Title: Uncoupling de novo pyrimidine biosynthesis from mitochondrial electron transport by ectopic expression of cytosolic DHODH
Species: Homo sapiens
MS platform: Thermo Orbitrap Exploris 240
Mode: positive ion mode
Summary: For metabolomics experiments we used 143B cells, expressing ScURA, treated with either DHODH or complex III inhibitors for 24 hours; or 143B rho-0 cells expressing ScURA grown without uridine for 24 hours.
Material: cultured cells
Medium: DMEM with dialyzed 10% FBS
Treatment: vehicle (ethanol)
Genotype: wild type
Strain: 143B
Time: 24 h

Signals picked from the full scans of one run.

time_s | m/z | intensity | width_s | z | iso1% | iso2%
687 | 854.382 | 7.8e4 | 10 | - | - | -
688 | 813.548 | 1.1e5 | 8 | - | - | -
688 | 815.731 | 7.3e4 | 7 | - | - | -
689 | 813.729 | 1.0e5 | 15 | - | - | -
690 | 721.211 | 1.2e5 | 7 | - | - | -
691 | 895.050 | 1.3e5 | 20 | - | - | -
691 | 852.476 | 1.2e5 | 13 | - | - | -
691 | 777.341 | 9.9e4 | 11 | - | - | -
692 | 854.191 | 7.7e4 | 7 | - | - | -
693 | 721.295 | 8.8e4 | 6 | - | - | -
694 | 275.913 | 1.1e5 | 18 | - | - | -
694 | 456.832 | 8.4e4 | 13 | - | - | -
695 | 434.850 | 1.0e5 | 12 | - | - | -
696 | 337.944 | 7.5e4 | 87 | - | - | -
696 | 860.670 | 7.1e4 | 8 | - | - | -
697 | 777.110 | 8.2e4 | 10 | - | - | -
697 | 882.664 | 8.0e4 | 13 | - | - | -
697 | 777.729 | 7.7e4 | 15 | - | - | -
698 | 894.800 | 1.5e5 | 8 | - | - | -
698 | 860.621 | 1.1e5 | 12 | - | - | -
698 | 821.641 | 1.1e5 | 11 | - | - | -
698 | 813.593 | 9.5e4 | 20 | - | - | -
698 | 428.037 | 7.9e4 | 9 | - | - | -
698 | 224.165 | 3.4e5 | 372 | - | - | -
698 | 841.952 | 2.0e5 | 8 | - | - | -
698 | 813.683 | 1.5e5 | 9 | - | - | -
698 | 894.900 | 1.4e5 | 7 | - | - | -
698 | 821.597 | 1.1e5 | 10 | - | - | -
698 | 896.900 | 9.3e4 | 20 | - | - | -
698 | 813.638 | 9.0e4 | 11 | - | - | -
698 | 897.300 | 8.8e4 | 15 | - | - | -
698 | 897.148 | 8.1e4 | 6 | - | - | -
699 | 852.096 | 8.0e4 | 8 | - | - | -
699 | 882.880 | 7.1e4 | 7 | - | - | -
701 | 252.163 | 4.4e5 | 13 | 2 | 26 | -
701 | 176.122 | 1.0e5 | 15 | - | - | -
701 | 882.592 | 7.9e4 | 7 | - | - | -
704 | 777.188 | 1.0e5 | 19 | - | - | -
704 | 332.186 | 7.0e4 | 175 | - | - | -
705 | 897.049 | 9.3e4 | 11 | - | - | -
705 | 779.611 | 8.6e4 | 11 | - | - | -
707 | 813.637 | 1.1e5 | 6 | - | - | -
707 | 714.894 | 8.6e4 | 12 | - | - | -
707 | 854.239 | 7.0e4 | 18 | - | - | -
708 | 852.335 | 1.7e5 | 8 | - | - | -
708 | 813.866 | 1.2e5 | 5 | - | - | -
708 | 842.119 | 9.7e4 | 24 | - | - | -
708 | 860.527 | 9.4e4 | 10 | - | - | -
709 | 860.574 | 9.1e4 | 23 | - | - | -
709 | 841.535 | 8.8e4 | 23 | - | - | -
709 | 212.090 | 7.5e4 | 5 | - | - | -
710 | 860.761 | 9.1e4 | 8 | - | - | -
711 | 895.101 | 7.0e4 | 13 | - | - | -
712 | 410.041 | 1.2e5 | 163 | - | - | -
712 | 895.052 | 1.1e5 | 7 | - | - | -
713 | 824.291 | 7.1e4 | 8 | - | - | -
713 | 895.000 | 7.1e4 | 7 | - | - | -
714 | 833.281 | 9.1e4 | 13 | - | - | -
714 | 833.210 | 8.6e4 | 14 | - | - | -
714 | 896.951 | 7.8e4 | 6 | - | - | -
714 | 199.169 | 7.3e4 | 343 | - | - | -
715 | 894.799 | 9.7e4 | 25 | - | - | -
715 | 852.192 | 7.1e4 | 6 | - | - | -
716 | 894.850 | 1.6e5 | 9 | - | - | -
717 | 841.951 | 1.6e5 | 6 | - | - | -
718 | 897.149 | 1.0e5 | 13 | - | - | -
718 | 574.827 | 8.9e4 | 147 | - | - | -
720 | 894.749 | 8.2e4 | 7 | - | - | -
721 | 416.874 | 1.1e5 | 154 | - | - | -
721 | 852.334 | 7.8e4 | 10 | - | - | -
725 | 113.107 | 7.6e4 | 248 | - | - | -
728 | 852.524 | 9.0e4 | 8 | - | - | -
729 | 742.810 | 7.6e4 | 114 | - | - | -
730 | 857.072 | 1.1e5 | 7 | - | - | -
730 | 858.361 | 1.1e5 | 10 | - | - | -
730 | 859.719 | 1.1e5 | 11 | - | - | -
730 | 856.858 | 7.2e4 | 8 | - | - | -
731 | 859.506 | 1.5e5 | 8 | - | - | -
731 | 859.362 | 1.5e5 | 7 | - | - | -
731 | 859.647 | 9.4e4 | 17 | - | - | -
731 | 801.270 | 7.2e4 | 7 | - | - | -
732 | 858.217 | 1.5e5 | 9 | - | - | -
732 | 801.136 | 9.6e4 | 7 | - | - | -
732 | 858.003 | 9.3e4 | 10 | 2 | 89 | -
732 | 857.002 | 7.7e4 | 16 | - | - | -
733 | 859.576 | 1.5e5 | 9 | - | - | -
733 | 859.433 | 1.4e5 | 15 | - | - | -
733 | 859.291 | 1.3e5 | 8 | 2 | 69 | -
733 | 801.071 | 1.1e5 | 8 | - | - | -
733 | 802.206 | 1.0e5 | 7 | - | - | -
733 | 802.138 | 9.2e4 | 11 | - | - | -
735 | 858.146 | 1.6e5 | 8 | - | - | -
735 | 858.289 | 1.4e5 | 7 | - | - | -
735 | 803.274 | 8.5e4 | 9 | - | - | -
736 | 431.909 | 1.1e5 | 142 | - | - | -
736 | 858.432 | 9.6e4 | 15 | - | - | -
736 | 802.472 | 7.1e4 | 7 | - | - | -
737 | 858.574 | 8.5e4 | 7 | - | - | -
741 | 894.949 | 9.0e4 | 7 | - | - | -
744 | 842.119 | 9.9e4 | 17 | - | - | -
